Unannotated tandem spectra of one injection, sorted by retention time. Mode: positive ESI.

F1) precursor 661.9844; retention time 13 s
659.983 10000
661.984 1156
426.120 1002
493.083 867
552.141 809
312.356 771
347.093 713
551.142 713
163.066 693
482.582 693
429.029 674
534.035 655
283.039 636
285.039 636
280.064 616
203.045 597
207.055 597
480.445 597

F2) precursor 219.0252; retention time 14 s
219.024 10000
200.045 8887
191.034 2815
161.030 1730
208.039 1730
147.011 1613
209.047 1554
174.968 1290
201.052 1173
113.010 1115
207.038 1115
177.030 1056
191.233 1056
199.035 939
206.067 939
154.000 850
190.058 850
194.969 850

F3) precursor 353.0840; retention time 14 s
203.049 10000
272.063 7710
353.086 7466
264.078 5693
145.045 3784
263.045 3542
173.040 3333
245.053 3125
281.070 2673
273.081 2466
183.045 2257
265.084 2257
248.051 1666
192.053 1632
182.038 1562
266.071 1459
289.021 1250
184.053 1215

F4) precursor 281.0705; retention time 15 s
192.052 10000
183.047 3982
281.070 3611
200.042 3496
272.060 2546
156.043 1991
209.045 1759
193.036 1296
174.043 1250
191.041 1250
117.023 1065
158.997 1042
192.024 1019
109.014 972
216.978 949
147.035 880
208.044 880
129.168 856

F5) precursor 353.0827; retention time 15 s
203.051 10000
353.082 2642
173.045 2252
264.067 1921
209.050 1652
275.058 1382
264.091 1051
280.060 1051
263.052 1021
231.046 961
236.047 961
262.043 961
203.018 901
205.050 901
221.045 871
263.002 841
329.038 841
175.061 811

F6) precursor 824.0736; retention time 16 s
203.050 10000
644.013 6865
645.013 1466
204.065 479
325.111 447
689.217 417
365.103 409
611.151 339
605.715 332
503.085 316
675.123 309
473.056 301
527.161 301
479.090 255
537.944 255
437.104 239
472.098 239
569.484 239

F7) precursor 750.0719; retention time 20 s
129.050 10000
644.019 1401
163.063 1346
510.555 1044
130.047 961
559.586 742
131.052 714
409.056 714
537.927 659
476.059 632
614.497 632
168.065 577
237.996 549
532.398 549
625.054 549
374.905 522
421.880 522
430.999 522

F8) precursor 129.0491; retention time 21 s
129.049 10000
126.038 1199
82.062 536

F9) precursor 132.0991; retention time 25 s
86.092 10000
132.099 6128
122.024 751
122.005 678
113.959 533
126.999 533
87.096 387

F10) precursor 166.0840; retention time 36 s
120.076 10000
166.086 4153
84.956 1342
102.968 785
149.052 785
143.005 734
107.038 709
143.996 709
131.041 633
150.018 608
125.980 532
150.059 532
121.001 506
163.024 506

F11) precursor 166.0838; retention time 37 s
120.078 10000
166.084 4592
121.079 1417
125.983 1234
163.023 971
131.045 866
146.938 814
149.058 630
149.011 577
103.044 499
133.003 499

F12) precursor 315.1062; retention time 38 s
149.057 10000
150.059 2258
105.031 1375
106.032 463
276.327 395
242.896 367
273.886 367
169.019 286
148.862 272
277.955 272
229.986 258

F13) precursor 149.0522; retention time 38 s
149.056 10000
105.030 1124
116.985 495
130.001 457
108.985 362

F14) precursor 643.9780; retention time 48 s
426.958 10000
540.043 8719
381.844 7946
530.370 7177
602.025 6665
315.108 6409
572.364 6409
430.456 6153
570.902 6153
395.094 5896
541.979 5896
556.420 5896
507.055 5640
446.033 5384
371.079 5128
123.988 4872
452.043 4872
509.288 4872

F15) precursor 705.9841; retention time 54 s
644.009 10000
705.979 1409
645.020 1326
365.130 856
476.944 829
305.085 801
488.367 773
379.823 746
617.749 746
598.769 718
539.842 690
406.883 635
569.788 635
416.881 580
602.003 525
624.893 525
552.784 497
659.069 470

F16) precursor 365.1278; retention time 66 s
243.096 10000
363.215 5610
362.031 3658
324.968 3537
344.930 3294
262.868 2927
295.957 2805
320.011 2318
347.894 2195
195.046 1952
282.958 1952

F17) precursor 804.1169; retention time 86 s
183.099 10000
644.007 2156
184.107 1781
181.077 1156
622.030 1094
724.727 1063
185.076 969
599.456 906
520.769 844
527.816 781
421.159 687
795.608 656
435.993 625
623.063 625
552.870 594
377.990 562
401.918 562
531.300 562

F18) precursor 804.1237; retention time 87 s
183.097 10000
184.101 3735
630.902 1487
644.002 1076
622.042 918
233.075 886
588.145 823
658.884 823
599.465 791
526.854 759
686.819 728
640.728 696
593.850 665
185.104 633
642.012 601
545.115 570
716.735 570
318.843 506

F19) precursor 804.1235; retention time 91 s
183.097 10000
644.020 2335
184.103 1250
769.926 1086
468.890 888
654.973 855
554.482 822
167.018 724
543.447 724
217.072 691
550.903 658
730.049 658
645.000 625
654.911 625
694.709 625
417.300 592
706.664 592
506.924 559

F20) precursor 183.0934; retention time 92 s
141.955 10000
159.967 8485
113.950 2827
90.943 2138
107.946 2069
130.962 1999
100.934 1586
97.963 1448
161.968 1448
105.034 1379
149.095 1379

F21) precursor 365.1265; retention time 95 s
236.926 10000
262.991 5681
316.941 5453
362.252 5228
309.141 5000
363.240 4547
362.906 4091
111.076 3863

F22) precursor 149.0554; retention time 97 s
149.057 10000
105.031 1736

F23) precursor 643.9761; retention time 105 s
315.136 10000
602.018 9489
153.051 7181
641.004 6922
362.842 6667
303.102 6411
268.926 5896
465.991 5385
399.070 5130
475.988 4870
533.920 4615

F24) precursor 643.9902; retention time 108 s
337.094 10000
436.865 6596
582.031 6596
524.134 6170
398.394 5957
525.858 5745
544.830 5319
573.572 5319
476.091 4681
506.708 4681
536.752 4043
567.966 4043
641.002 4043
596.502 3830
602.012 3404

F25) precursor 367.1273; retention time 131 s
365.136 10000
321.120 5981
231.065 786
222.061 725
330.931 665
277.084 634
316.934 634
250.045 604
321.056 604
244.100 574
264.069 574
270.089 544
313.046 544
341.815 544

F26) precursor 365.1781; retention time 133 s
365.175 10000
347.166 1709
255.064 1174
362.945 1140
121.026 1068
125.075 961
261.010 961
318.064 926
179.000 819
251.076 819
307.063 819
118.921 748
334.079 748
275.131 677
243.095 641

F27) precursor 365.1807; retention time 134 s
347.165 10000
207.209 4176
334.975 3626
182.048 3296
214.873 3187
300.106 3187
198.969 2746
324.055 2417
352.386 2417
348.167 2307
319.124 2088
346.188 2088
305.086 1868
363.157 1868

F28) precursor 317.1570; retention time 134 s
149.057 10000
317.160 5122
259.111 2827
150.059 2089
302.096 573
218.229 499
151.076 425
84.077 388
285.946 370
105.031 351
315.185 314
255.129 296

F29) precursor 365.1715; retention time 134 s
343.004 10000
125.056 7346
275.126 6734
289.064 6532
86.103 6122
233.077 6122
286.860 5716
193.026 5306
261.039 5101
278.950 5101
107.057 4694
203.135 4694
243.117 4489
303.100 4489
322.085 4489
325.006 4284
327.034 4284
327.099 4284

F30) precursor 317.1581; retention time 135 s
149.058 10000
317.162 1946
259.114 1130
105.028 873
150.060 801
123.113 458
286.109 443
195.042 415
216.023 386
258.109 372
151.037 343
218.902 329
274.001 329
179.069 315
221.967 272
275.012 258
184.165 243
149.002 229

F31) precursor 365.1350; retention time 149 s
365.138 10000
363.201 1255
314.074 479
301.034 427
309.868 401
243.097 349
340.898 298
176.108 285
135.108 272
274.043 272
199.064 259
304.068 259
324.907 259
334.088 246
267.055 233
276.989 233
124.071 220
242.245 207

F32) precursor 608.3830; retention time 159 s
591.366 10000
592.357 4596
133.082 4224
177.108 4100
175.096 3417
341.094 2298
133.112 2112
279.126 2050
367.173 2050
463.022 2050
588.186 1988
266.177 1863
330.180 1863
341.864 1863
396.010 1863
421.186 1863
375.105 1801
291.121 1677

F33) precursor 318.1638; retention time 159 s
318.164 10000
150.058 1541
149.059 1372
138.063 897
229.000 869
243.106 869
151.047 728
219.102 728
245.113 728
189.026 672
302.096 672
134.935 645
177.080 645
270.987 645
295.840 645
236.051 616
240.048 616
123.074 588

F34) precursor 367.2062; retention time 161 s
365.138 10000
243.099 1409
269.919 836
348.659 811
313.154 764
251.071 740
221.066 716
224.098 716
187.057 668
266.069 668
290.888 645
323.021 645
175.057 620
316.902 620
343.110 597
281.907 573
303.106 549
334.096 525

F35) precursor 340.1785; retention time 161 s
340.178 10000
338.108 7476
163.074 775
338.078 760
118.957 501
160.952 486
264.119 456
267.161 456
326.079 456
338.210 456
320.196 441
279.132 425
187.063 395
215.022 395
281.112 395
319.173 395
134.082 349
249.046 349

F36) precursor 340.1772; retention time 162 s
338.108 10000
340.179 4336
163.073 1109
337.111 970
144.075 693
311.122 693
307.091 654
247.123 555
321.126 535
288.989 495
328.094 495
338.176 495
89.054 475
275.060 475
309.026 475
187.105 436
205.085 436
294.075 436

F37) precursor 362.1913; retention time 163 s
362.191 10000
178.060 551
213.075 368
321.110 294
333.254 267
334.078 267
360.215 248
184.098 239
356.052 239
314.237 230
231.028 221
358.856 221
341.089 202
344.092 202
360.174 202
360.684 202
270.946 193
304.070 193

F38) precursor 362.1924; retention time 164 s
362.194 10000
163.075 2300
310.088 1565
319.108 1406
166.092 1278
346.266 1054
282.026 958
341.153 958
193.037 895
232.122 895
315.122 831
295.073 767
157.049 703
167.067 703
298.954 671
310.921 671
201.913 607
293.112 607

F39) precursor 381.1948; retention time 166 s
381.193 10000
379.163 2017
149.053 1492
181.049 1411
163.097 1290
307.978 1210
133.084 1169
262.109 1129
238.063 1049
305.999 1049
213.163 1008
217.080 1008
233.109 1008
210.115 927
268.150 927
203.102 887
257.052 887
285.161 847

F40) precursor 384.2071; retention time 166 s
384.203 10000
382.193 1271
105.030 1243
105.064 856
89.055 829
136.043 829
270.923 829
166.103 801
269.053 801
198.043 746
279.134 746
87.040 718
128.067 718
177.112 718
102.064 690
307.324 690
201.965 663
188.100 635

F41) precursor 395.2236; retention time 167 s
166.089 10000
144.073 8835
89.055 7631
133.087 4366
221.138 4295
177.107 2989
188.103 2749
90.058 2234
210.115 2130
283.080 2062
233.155 2027
232.133 1856
246.070 1512
393.237 1478
276.160 1375
203.059 1340
199.089 1237
155.091 1203

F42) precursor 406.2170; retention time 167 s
406.217 10000
403.712 876
404.204 738
272.153 706
89.053 504
404.032 240
345.157 227
223.086 214
387.199 214
177.101 195
265.123 195
391.173 189
188.103 183
205.082 183
255.066 183
345.098 183
277.101 177
149.060 164

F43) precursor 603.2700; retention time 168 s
415.164 10000
416.168 2426
245.069 1488
227.061 781
263.079 739
365.134 299
209.048 288
228.068 220
433.174 220

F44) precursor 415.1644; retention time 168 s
415.165 10000
263.079 4790
245.069 4685
227.059 1119
133.080 979
263.113 979
413.204 699
209.046 647
395.123 647
144.074 629
149.064 629
413.304 612
286.095 559
369.201 542
406.239 542
199.120 525
177.110 507
223.108 507

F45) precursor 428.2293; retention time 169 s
428.229 10000
426.226 388
133.079 367
89.055 290
221.137 273
417.247 209
144.075 201
166.088 188
425.218 184
425.725 175
233.077 171
254.144 171
188.102 166
426.716 166
199.030 154
378.126 149
399.146 141
210.114 137

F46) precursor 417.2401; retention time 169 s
166.088 10000
245.069 5776
144.074 5312
415.159 4565
188.099 3386
199.126 2703
89.054 2639
133.085 2112
232.125 2081
210.119 2019
415.106 1677
263.084 1305
227.050 1242
212.124 1180
177.110 1118
324.100 1025
87.040 963
406.250 931

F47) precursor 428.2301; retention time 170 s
428.230 10000
425.726 648
417.245 459
262.113 425
426.240 344
334.100 303
188.113 290
403.210 263
408.323 263
144.070 249
265.141 249
326.149 222
359.066 222
311.105 216
240.112 209
407.047 209
393.107 189
425.057 189

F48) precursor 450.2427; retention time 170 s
450.243 10000
447.737 1141
89.057 542
144.074 331
133.085 324
439.752 285
254.146 193
448.241 189
188.105 182
447.221 168
439.251 164
448.728 153
447.260 143
409.172 135
131.068 121
210.092 121
399.274 121
282.077 118

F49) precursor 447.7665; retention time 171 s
133.083 10000
439.255 8870
177.108 8389
396.948 6772
231.068 6130
131.064 5966
425.187 5966
417.252 5485
337.105 4839
445.226 4839
232.132 4676
89.062 4515
343.091 4515
317.061 4355
357.077 4355
188.102 4194
313.949 4194
307.195 4031

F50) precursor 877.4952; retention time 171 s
877.502 10000
873.559 1552
496.099 1517
632.843 1345
502.610 1276
778.724 1241
133.079 1207
336.140 1207
873.271 1138
718.435 1104
722.438 1035
628.278 1000
723.078 966
434.925 931
523.564 931
680.619 931
757.971 931
264.100 897

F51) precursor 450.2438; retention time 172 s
450.245 10000
89.055 2576
177.108 2173
133.082 1891
199.121 1409
90.059 1026
221.140 1006
239.149 825
447.733 765
109.060 684
447.764 684
377.033 664
322.136 644
188.097 624
344.934 624
227.078 583
394.815 563
425.097 563

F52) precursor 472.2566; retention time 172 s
472.258 10000
469.248 1400
461.267 625
210.116 458
469.742 409
166.092 384
89.057 367
188.106 279
265.161 221
232.130 204
144.071 175
469.792 138
470.251 138
319.176 133
454.209 129
470.296 129
149.058 121
451.946 121

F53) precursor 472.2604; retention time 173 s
472.254 10000
177.112 4868
133.084 4629
89.055 4172
102.064 3406
199.121 3069
155.098 2759
175.093 1247
146.087 1223
469.242 1031
221.139 1007
469.746 959
337.100 935
164.092 815
190.122 792
447.033 767
283.184 743
204.945 720

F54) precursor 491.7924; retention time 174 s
133.082 10000
177.109 8896
144.075 8643
89.055 6865
166.087 5337
221.139 3899
365.911 2966
193.078 2627
400.115 2627
197.077 2542
465.061 2542
188.098 2457
360.276 2373
483.784 2288
319.361 2203
338.384 2203
339.711 2203
355.947 2203

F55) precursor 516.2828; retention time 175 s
516.282 10000
513.272 693
513.775 693
505.291 415
166.088 348
188.099 278
89.055 262
133.083 246
232.132 227
276.157 215
212.171 203
81.067 200
474.254 200
505.784 192
211.168 176
514.307 172
491.792 157
177.116 153

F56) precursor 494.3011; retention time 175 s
89.055 10000
303.029 8937
133.082 8155
177.111 6727
199.126 3779
221.135 3087
243.146 2812
265.163 2581
319.114 2581
459.137 2581
267.050 2304
134.090 2212
102.064 2166
423.405 1935
168.104 1889
249.045 1889
305.030 1659
124.077 1566

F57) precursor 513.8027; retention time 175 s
233.078 10000
144.075 9468
211.167 9119
283.029 8593
133.086 6315
177.104 5700
166.086 4385
511.329 4208
505.286 3859
89.054 3333
188.098 3245
210.115 3157
481.181 3157
305.164 3069
298.171 2894
241.135 2806
300.989 2806
436.522 2806

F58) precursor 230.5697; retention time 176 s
105.029 10000
149.058 3284
178.999 2811
215.020 2576
197.011 2475
163.026 1701
160.984 1296
207.053 1145
225.067 1010
181.035 892
218.027 656
150.060 572
209.064 421
195.108 387
162.007 370
183.999 370
195.135 370
180.000 354

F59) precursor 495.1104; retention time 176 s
303.029 10000
285.066 6499
459.133 6099
267.053 4634
301.094 3467
493.171 2717
285.022 2649
249.038 2566
305.026 2317
311.081 1783
160.989 1400
304.031 1367
197.009 1300
319.104 1250
179.001 1100
460.133 1100
283.084 1017
233.138 833

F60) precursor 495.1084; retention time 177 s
303.030 10000
459.137 5825
267.058 3857
285.059 3596
249.041 2729
179.000 1917
311.081 1522
301.094 1365
89.062 1339
305.029 1339
160.990 1312
177.110 1287
239.093 1234
285.027 1129
155.093 1076
395.097 1076
387.655 1050
197.007 997

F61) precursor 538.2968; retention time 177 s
538.296 10000
230.070 4968
89.055 2808
133.083 2571
177.110 2527
155.096 2311
166.089 1382
221.135 1037
231.068 1037
80.039 950
243.145 950
367.703 821
267.055 756
330.111 756
535.290 734
146.042 713
527.805 713
187.056 691

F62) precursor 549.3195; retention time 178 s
337.104 10000
338.111 1991
133.083 1549
233.078 1432
188.104 950
89.055 820
144.078 566
254.141 527
232.124 443
210.110 410
339.109 403
254.162 390
276.157 378
166.086 351
340.118 299
524.823 254
217.092 247
495.147 247

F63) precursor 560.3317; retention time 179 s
133.081 10000
155.097 8671
177.112 7987
337.097 4292
89.056 3907
399.241 1803
199.129 1717
362.225 1588
134.087 1545
307.149 1502
301.325 1459
265.161 1417
532.184 1417
349.202 1374
107.064 1288
212.127 1288
210.118 1245
465.679 1245

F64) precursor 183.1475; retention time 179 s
156.137 10000
183.146 5195
141.955 1428
157.135 1355
113.961 1305
142.070 1207
159.969 1035
95.011 788
81.059 665
178.982 517
118.997 493
161.102 493

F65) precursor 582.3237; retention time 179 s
582.328 10000
133.082 2520
177.110 2389
89.055 2128
155.096 1919
199.123 1593
221.136 1318
102.064 1214
87.039 875
265.163 836
579.320 823
124.077 744
188.102 718
392.702 679
80.047 640
572.337 614
267.158 587
398.871 548

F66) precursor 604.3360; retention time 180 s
604.332 10000
601.835 1399
133.082 845
144.074 684
602.363 594
601.335 513
602.334 503
188.102 473
396.116 403
566.928 382
337.103 362
593.169 342
89.054 322
189.105 322
232.128 322
475.244 322
334.171 312
514.615 312

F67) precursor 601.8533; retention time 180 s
133.084 10000
89.056 4788
166.090 3457
601.852 3352
175.095 3086
155.097 2979
593.361 2766
593.846 2607
177.114 2500
120.088 2021
243.146 1915
337.108 1862
488.099 1809
253.083 1755
339.188 1755
577.620 1755
80.049 1702
124.080 1649

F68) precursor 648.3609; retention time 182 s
337.104 10000
648.359 7974
338.108 731
609.161 539
427.074 515
125.056 491
474.660 491
133.082 479
645.892 479
435.278 455
645.354 455
319.206 431
614.050 431
376.223 419
529.073 407
232.125 383
499.980 383
646.390 383

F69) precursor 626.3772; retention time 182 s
623.031 10000
624.033 2339
177.112 1002
622.031 743
133.082 594
247.932 536
89.056 459
199.128 414
541.009 414
265.160 368
540.008 349
290.946 342
348.022 278
477.019 278
558.013 271
311.024 233
623.207 233
624.357 233

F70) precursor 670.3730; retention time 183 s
670.375 10000
667.895 2742
232.135 1355
668.398 1226
650.178 1194
188.102 1097
124.076 1000
213.130 1000
369.183 1000
637.883 1000
287.962 968
589.146 968
659.353 968
243.059 936
572.621 936
134.074 839
249.122 839
266.136 839

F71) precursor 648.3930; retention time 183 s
337.105 10000
338.109 1315
133.084 856
155.097 612
232.130 571
89.056 500
177.113 479
393.237 479
645.886 449
336.185 347
544.564 336
358.974 316
553.588 316
257.134 306
199.068 296
333.167 296
443.770 285
645.388 285

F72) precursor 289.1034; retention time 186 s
289.105 10000
231.060 2023
247.064 917
85.062 674
173.012 618
205.112 618
208.908 543
247.772 524
193.084 506
186.932 487
278.009 487
282.091 468
283.084 468
165.028 450
228.032 450
232.063 450
268.083 431
176.953 412

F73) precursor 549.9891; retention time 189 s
337.102 10000
233.077 2605
177.111 2313
338.116 2117
338.087 1824
156.101 1792
133.085 1759
199.128 1726
241.091 1694
155.098 1368
124.078 1302
117.078 1140
538.204 1140
281.095 1075
342.988 1075
548.013 1075
548.093 1075
314.192 1042

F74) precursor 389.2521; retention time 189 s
389.255 10000
181.113 647
239.165 464
362.941 464
206.073 431
267.064 431
136.991 415
115.956 398
310.149 398
215.022 365
297.152 365
369.096 348
238.914 298
364.913 298
387.097 298
282.949 282
353.057 265

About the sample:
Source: Homo sapiens
Acquired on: maXis
Clinical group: healthy
Material: feces
Dataset: DrugMetabolism
